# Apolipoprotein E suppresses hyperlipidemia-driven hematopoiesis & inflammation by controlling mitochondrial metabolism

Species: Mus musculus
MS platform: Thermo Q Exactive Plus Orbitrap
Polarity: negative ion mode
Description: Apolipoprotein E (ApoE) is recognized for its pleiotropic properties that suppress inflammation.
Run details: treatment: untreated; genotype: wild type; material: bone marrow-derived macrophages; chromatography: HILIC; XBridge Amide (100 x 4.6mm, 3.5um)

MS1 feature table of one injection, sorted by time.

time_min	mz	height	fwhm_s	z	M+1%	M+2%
10.37	145.051	8.4e5	8	-	-	-
10.37	167.033	4.3e5	10	-	-	-
10.37	155.033	2.9e5	75	-	-	-
10.37	140.241	2.5e5	15	-	-	-
10.37	331.050	2.4e5	10	-	-	-
10.37	171.103	1.4e5	16	-	-	-
10.42	203.021	5.1e5	15	-	-	-
10.42	146.059	2.8e5	10	-	-	-
10.42	840.073	2.8e5	11	-	-	-
10.42	641.128	2.7e5	10	-	-	-
10.42	249.047	2.5e5	11	-	-	-
10.42	285.024	1.9e5	11	-	-	-
10.42	90.028	1.7e5	11	-	-	-
10.42	221.067	1.6e5	21	-	-	-
10.45	313.113	9.4e5	11	-	-	-
10.45	109.041	4.8e5	13	-	-	-
10.45	883.096	4.7e5	13	-	-	-
10.45	808.141	3.5e5	11	1	42	-
10.45	559.124	3.3e5	7	-	-	-
10.45	267.091	3.0e5	101	-	-	-
10.45	197.049	2.2e5	15	-	-	-
10.45	125.036	2.1e5	11	-	-	-
10.48	801.093	1.2e6	16	1	28	-
10.48	141.367	1.1e6	10	-	-	-
10.48	644.133	1.0e6	13	1	26	-
10.48	242.080	7.2e5	13	-	-	-
10.48	726.137	5.4e5	15	-	-	-
10.48	477.120	2.6e5	13	-	-	-
10.48	228.063	2.2e5	11	-	-	-
10.48	121.014	1.8e5	16	-	-	-
10.48	180.042	1.7e5	21	-	-	-
10.51	562.128	1.3e6	15	1	18	-
10.51	308.031	3.4e5	26	-	-	-
10.51	413.054	3.1e5	16	-	-	-
10.51	223.000	1.9e5	15	-	-	-
10.51	305.087	1.7e5	8	-	-	-
10.53	288.992	3.4e5	7	-	-	-
10.53	266.079	2.8e5	26	-	-	-
10.53	195.051	2.3e5	18	-	-	-
10.53	758.070	1.7e5	13	-	-	-
